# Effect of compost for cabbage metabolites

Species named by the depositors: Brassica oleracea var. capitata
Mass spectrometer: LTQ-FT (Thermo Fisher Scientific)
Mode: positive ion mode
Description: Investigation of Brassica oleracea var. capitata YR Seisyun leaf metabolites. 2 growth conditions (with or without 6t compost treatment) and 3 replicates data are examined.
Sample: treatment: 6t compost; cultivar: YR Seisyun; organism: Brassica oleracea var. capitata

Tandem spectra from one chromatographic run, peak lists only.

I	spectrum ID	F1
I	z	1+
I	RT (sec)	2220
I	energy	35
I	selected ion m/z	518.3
m/e  Relative [%]
184.2  100
500.4  59
$$$$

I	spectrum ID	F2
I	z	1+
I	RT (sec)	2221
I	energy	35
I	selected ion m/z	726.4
m/e  Relative [%]
311.1  6
314.4  3
323.8  5
345.3  5
371.3  12
372.2  4
445.0  6
469.3  4
564.5  6
596.4  48
609.6  8
611.9  6
613.4  100
614.5  4
627.4  32
628.3  9
657.3  6
665.7  4
683.1  6
703.5  7
707.3  15
708.2  55
$$$$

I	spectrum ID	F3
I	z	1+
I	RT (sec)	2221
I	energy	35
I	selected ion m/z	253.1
m/e  Relative [%]
77.2  2
95.5  1
105.2  2
107.0  2
129.1  10
130.1  2
141.2  2
151.0  100
152.0  8
154.1  2
155.0  2
171.4  1
178.0  1
179.0  7
180.1  1
182.3  2
185.0  2
197.2  5
225.2  10
238.1  17
239.3  7
253.4  3
$$$$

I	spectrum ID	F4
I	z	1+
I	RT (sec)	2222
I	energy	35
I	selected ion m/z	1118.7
m/e  Relative [%]
588.3  21
615.5  42
622.1  10
684.9  20
722.6  19
778.0  20
810.7  100
830.0  77
907.2  14
956.5  17
962.8  21
1008.7  44
1082.0  18
1091.5  23
$$$$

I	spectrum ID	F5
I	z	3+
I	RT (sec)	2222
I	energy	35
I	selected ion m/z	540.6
m/e  Relative [%]
227.4  13
269.4  5
280.4  6
295.5  6
327.3  9
332.1  10
337.3  5
340.6  19
356.9  5
362.4  5
372.4  5
396.5  11
426.4  7
481.1  100
484.0  11
504.6  13
509.4  5
512.3  34
522.2  45
523.2  7
530.8  28
584.8  10
$$$$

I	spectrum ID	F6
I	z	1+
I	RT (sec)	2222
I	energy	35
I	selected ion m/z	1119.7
m/e  Relative [%]
615.2  50
667.0  38
682.4  76
744.6  59
754.1  58
809.6  46
894.4  54
946.8  86
1087.2  100
$$$$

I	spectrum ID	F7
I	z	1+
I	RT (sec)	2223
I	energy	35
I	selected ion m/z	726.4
m/e  Relative [%]
315.1  6
333.2  7
345.2  6
430.5  13
470.1  7
564.4  19
571.4  11
581.6  7
588.1  6
596.3  48
608.3  15
609.4  32
613.4  100
614.5  14
626.8  10
627.5  36
628.4  16
685.2  9
698.5  18
703.4  9
707.7  51
708.5  46
$$$$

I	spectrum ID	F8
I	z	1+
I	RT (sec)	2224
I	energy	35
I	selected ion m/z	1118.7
m/e  Relative [%]
470.0  25
649.4  26
664.4  40
668.4  19
763.8  37
794.9  35
808.0  32
840.5  14
937.8  37
956.3  70
1087.8  54
1100.8  100
$$$$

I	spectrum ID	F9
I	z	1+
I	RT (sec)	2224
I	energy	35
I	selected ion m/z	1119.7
m/e  Relative [%]
624.0  33
650.2  73
731.7  39
802.6  58
823.8  60
827.7  25
830.6  12
849.3  14
916.3  100
958.5  68
962.8  47
1007.0  30
1015.5  54
1055.3  21
1085.0  39
1087.2  29
1091.7  32
$$$$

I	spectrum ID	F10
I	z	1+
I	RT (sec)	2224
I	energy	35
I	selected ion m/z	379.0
m/e  Relative [%]
310.0  31
311.0  100
$$$$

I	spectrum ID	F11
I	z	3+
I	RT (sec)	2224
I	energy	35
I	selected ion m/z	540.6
m/e  Relative [%]
191.5  15
232.3  34
247.0  18
298.2  8
327.2  33
357.3  12
363.3  13
372.3  28
392.2  10
427.1  46
438.2  46
439.9  55
448.4  28
481.3  100
484.6  81
511.9  17
522.6  17
524.9  44
657.5  45
694.6  19
697.3  12
736.5  68
$$$$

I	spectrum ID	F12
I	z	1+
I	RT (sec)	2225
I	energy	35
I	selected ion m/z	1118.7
m/e  Relative [%]
1091.1  60
1101.9  100
$$$$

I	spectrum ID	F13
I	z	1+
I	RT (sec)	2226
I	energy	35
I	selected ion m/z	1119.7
m/e  Relative [%]
578.7  98
584.5  17
768.4  26
776.0  33
777.2  27
781.5  6
829.5  85
838.0  39
957.6  35
962.3  100
990.5  18
$$$$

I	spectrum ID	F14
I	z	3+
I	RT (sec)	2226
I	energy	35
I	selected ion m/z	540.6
m/e  Relative [%]
219.3  19
232.3  12
244.1  36
259.1  9
326.6  27
327.3  31
337.5  34
361.3  28
396.7  38
423.9  25
451.1  10
455.9  18
467.1  75
472.9  53
482.1  19
484.2  52
512.1  33
518.2  24
522.1  35
523.3  100
735.3  46
736.7  23
$$$$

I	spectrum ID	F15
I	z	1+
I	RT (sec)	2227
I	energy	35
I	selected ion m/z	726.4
m/e  Relative [%]
279.2  6
302.2  12
339.3  5
431.7  7
439.9  8
548.4  5
578.3  7
579.1  6
595.4  8
596.4  21
613.4  100
614.5  6
626.9  20
627.5  36
628.5  11
646.0  14
685.0  9
689.4  5
698.7  11
707.3  17
708.4  18
709.1  5
$$$$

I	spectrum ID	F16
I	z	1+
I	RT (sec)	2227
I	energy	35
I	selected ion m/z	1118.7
m/e  Relative [%]
498.3  19
500.4  11
538.2  14
681.4  12
862.1  23
880.6  46
888.2  23
956.0  100
957.0  39
988.5  18
1075.0  22
$$$$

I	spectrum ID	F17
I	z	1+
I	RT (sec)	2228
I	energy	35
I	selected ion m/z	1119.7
m/e  Relative [%]
347.5  30
386.9  58
416.9  58
438.3  42
491.2  77
734.6  66
774.6  64
777.2  13
810.3  53
830.1  53
849.3  14
902.7  100
957.6  36
989.4  52
1009.8  31
1021.9  83
1091.5  25
1101.6  69
$$$$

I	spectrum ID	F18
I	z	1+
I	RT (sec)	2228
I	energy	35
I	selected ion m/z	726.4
m/e  Relative [%]
274.9  5
333.4  4
399.6  9
472.2  5
497.2  4
502.3  5
553.2  4
564.3  5
587.6  5
596.5  37
597.3  5
608.5  12
609.4  7
611.7  4
613.3  100
614.4  21
627.3  36
667.0  5
685.4  12
703.1  6
707.3  14
708.3  21
$$$$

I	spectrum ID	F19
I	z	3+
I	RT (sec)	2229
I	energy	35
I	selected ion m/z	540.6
m/e  Relative [%]
209.5  9
250.3  15
284.1  10
302.3  17
314.6  8
320.9  10
407.2  9
440.3  19
455.2  10
469.3  14
471.9  17
482.6  19
502.3  15
510.3  39
511.2  13
513.3  10
522.4  100
528.9  24
642.4  17
680.2  13
736.3  37
1065.3  20
$$$$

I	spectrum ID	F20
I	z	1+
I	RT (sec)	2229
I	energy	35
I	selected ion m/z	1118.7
m/e  Relative [%]
491.7  6
647.5  6
666.4  11
775.9  24
799.4  30
828.8  56
909.9  7
948.4  38
956.4  22
1004.1  29
1007.2  25
1054.2  13
1057.2  9
1076.1  9
1086.6  100
1100.6  46
$$$$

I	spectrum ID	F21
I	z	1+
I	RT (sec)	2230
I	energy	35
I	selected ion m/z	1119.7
m/e  Relative [%]
385.3  43
551.5  30
606.6  44
632.3  11
682.1  58
753.5  46
788.2  36
871.1  43
910.1  13
945.2  46
957.7  100
1008.5  31
1057.4  41
1075.5  63
1101.5  20
$$$$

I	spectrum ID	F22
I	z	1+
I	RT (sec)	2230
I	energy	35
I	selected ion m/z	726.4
m/e  Relative [%]
295.3  9
333.2  19
587.6  9
595.6  30
596.5  71
608.3  8
609.4  41
610.9  24
612.8  21
613.4  100
614.4  16
627.1  26
627.8  31
628.6  33
664.7  13
677.2  15
685.2  13
689.3  12
695.2  20
702.8  25
707.3  27
708.3  76
$$$$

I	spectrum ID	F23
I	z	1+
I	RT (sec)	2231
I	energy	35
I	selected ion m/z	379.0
m/e  Relative [%]
310.0  33
311.0  100
$$$$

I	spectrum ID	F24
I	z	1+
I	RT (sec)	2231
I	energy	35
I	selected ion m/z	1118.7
m/e  Relative [%]
623.4  28
666.5  64
705.5  91
956.5  50
989.3  99
1018.4  81
1020.9  86
1090.7  100
$$$$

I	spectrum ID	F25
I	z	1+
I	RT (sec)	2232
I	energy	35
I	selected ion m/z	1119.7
m/e  Relative [%]
624.4  12
649.0  13
725.4  53
777.7  31
795.4  12
823.1  24
828.6  27
830.2  65
957.1  65
971.3  32
1005.5  11
1008.9  35
1055.2  19
1061.4  45
1082.6  26
1091.6  100
1102.7  18
$$$$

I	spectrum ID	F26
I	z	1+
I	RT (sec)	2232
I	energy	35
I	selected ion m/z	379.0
m/e  Relative [%]
310.0  34
311.0  100
$$$$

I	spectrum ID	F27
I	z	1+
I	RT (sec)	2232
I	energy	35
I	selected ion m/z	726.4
m/e  Relative [%]
333.9  7
416.2  6
437.3  5
443.2  6
499.4  5
529.3  5
535.6  5
585.4  9
587.7  6
595.5  13
596.5  69
608.3  11
609.3  23
613.3  100
614.3  25
627.4  39
628.5  16
645.4  6
679.8  7
698.3  6
707.3  39
708.3  45
$$$$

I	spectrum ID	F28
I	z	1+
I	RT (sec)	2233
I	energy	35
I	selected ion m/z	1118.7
m/e  Relative [%]
485.4  7
486.3  15
682.2  23
758.4  14
795.1  43
955.4  41
956.0  26
957.0  100
962.6  46
$$$$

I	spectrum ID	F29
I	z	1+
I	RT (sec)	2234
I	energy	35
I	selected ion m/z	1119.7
m/e  Relative [%]
477.4  79
558.5  33
777.0  20
891.9  41
939.2  74
989.2  56
1005.7  33
1008.3  68
1033.1  72
1091.9  100
$$$$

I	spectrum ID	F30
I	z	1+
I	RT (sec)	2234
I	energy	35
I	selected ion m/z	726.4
m/e  Relative [%]
315.1  5
417.1  5
425.1  5
446.1  10
500.9  9
514.5  7
528.0  5
532.1  7
557.8  8
577.7  8
595.1  13
595.7  11
596.4  73
609.1  45
613.4  100
614.4  25
627.5  12
628.6  17
667.6  9
685.1  7
707.1  14
708.4  25
$$$$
